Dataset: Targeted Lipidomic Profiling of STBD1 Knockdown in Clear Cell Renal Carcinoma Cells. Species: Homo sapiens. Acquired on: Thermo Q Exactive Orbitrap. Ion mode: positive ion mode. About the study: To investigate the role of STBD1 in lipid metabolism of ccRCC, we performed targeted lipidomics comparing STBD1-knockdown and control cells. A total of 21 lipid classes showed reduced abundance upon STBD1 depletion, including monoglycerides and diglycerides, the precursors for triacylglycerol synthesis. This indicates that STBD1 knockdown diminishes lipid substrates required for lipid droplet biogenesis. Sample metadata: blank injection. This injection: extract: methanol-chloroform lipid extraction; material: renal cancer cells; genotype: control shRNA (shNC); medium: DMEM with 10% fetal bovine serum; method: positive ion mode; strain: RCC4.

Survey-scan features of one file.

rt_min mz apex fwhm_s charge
11.52 836.510 3.3e4 11 -
11.52 462.298 3.1e4 8 -
11.52 900.485 2.8e4 8 -
11.52 978.501 2.5e4 10 -
11.52 356.279 2.1e4 42 -
11.52 251.164 2.1e4 38 -
11.52 206.118 1.9e4 13 -
11.52 453.398 1.7e4 34 -
11.55 946.720 4.0e5 8 1
11.55 677.570 1.0e5 10 1
11.55 604.603 5.9e4 7 -
11.55 830.604 4.1e4 8 1
11.55 790.562 3.3e4 85 1
11.55 388.254 1.9e4 24 -
11.55 237.148 1.8e4 10 -
11.57 928.709 1.0e5 8 -
11.57 644.596 9.4e4 8 -
11.57 719.558 7.5e4 7 1
11.57 625.517 7.0e4 7 -
11.57 229.107 2.4e4 16 -
11.57 512.505 2.2e4 83 -
11.57 562.403 2.0e4 11 -
11.57 233.154 1.9e4 8 -
11.60 607.470 3.6e5 10 1
11.60 659.484 3.1e5 8 1
11.60 406.329 2.7e5 366 -
11.60 706.575 2.5e5 10 1
11.60 651.532 1.9e5 7 1
11.60 551.504 1.7e5 7 1
11.60 800.653 1.6e5 26 1
11.60 1158.786 1.5e5 7 1
11.60 1136.805 1.4e5 8 1
11.60 649.455 1.2e5 7 -
11.60 728.557 7.7e4 10 1
11.60 563.624 6.4e4 6 -
11.60 721.454 5.5e4 7 -
11.60 653.466 5.0e4 7 -
11.60 789.442 3.4e4 7 -
11.60 676.474 3.2e4 8 -
11.60 711.452 3.0e4 7 -
11.60 503.320 2.4e4 13 -
11.60 221.154 2.2e4 65 -
11.60 490.447 2.2e4 21 -
11.60 800.555 2.1e4 19 -
11.60 241.143 2.1e4 29 -
11.60 442.401 2.1e4 8 -
11.60 502.374 2.0e4 23 -
11.60 372.348 2.0e4 31 -
11.60 410.857 1.9e4 19 -
11.60 694.496 1.9e4 13 -
11.60 485.468 1.8e4 14 -
11.60 255.159 1.8e4 24 -
11.60 385.350 1.8e4 105 -
11.63 872.639 8.3e4 16 1
11.63 586.541 5.6e4 8 -
11.63 208.133 2.2e4 74 -
11.63 920.644 1.9e4 14 -
11.63 383.279 1.8e4 11 -
11.66 1186.020 1.2e5 6 1
11.66 1110.788 5.2e4 6 -
11.66 758.604 4.6e4 11 1
11.66 971.642 4.0e4 10 -
11.66 408.369 3.1e4 63 -
11.66 581.635 2.5e4 9 -
11.68 633.486 4.0e5 8 1
11.68 846.623 1.7e5 16 1
11.68 903.655 1.1e5 11 1
11.68 1212.036 1.0e5 6 -
11.68 407.333 8.4e4 379 -
11.68 868.605 8.1e4 11 1
11.68 612.557 6.4e4 8 1
11.68 893.626 5.6e4 11 -
11.68 591.571 3.7e4 8 -
11.68 675.470 3.5e4 6 -
11.68 576.418 3.2e4 19 -
11.68 895.629 2.9e4 31 -
11.68 663.677 2.4e4 24 -
11.68 555.591 2.0e4 10 -
11.68 575.502 1.8e4 16 -
11.68 443.421 1.8e4 14 -
11.71 790.633 4.4e5 14 1
11.71 739.717 2.6e5 11 1
11.71 754.572 2.2e5 11 1
11.71 693.566 2.2e5 11 1
11.71 809.652 1.8e5 11 1
11.71 776.555 1.4e5 9 1
11.71 662.572 1.4e5 8 1
11.71 693.542 1.3e5 6 1
11.71 683.502 9.0e4 6 1
11.71 812.617 7.6e4 16 -
11.71 973.738 7.5e4 8 -
11.71 844.539 3.3e4 23 -
11.71 709.516 3.2e4 6 -
11.71 396.409 2.5e4 21 -
11.71 298.274 2.0e4 78 -
11.73 625.642 1.1e5 6 1
11.73 716.735 6.4e4 8 -
11.73 717.683 4.9e4 10 -
11.73 1456.445 4.7e4 8 1
11.73 890.586 3.2e4 14 1
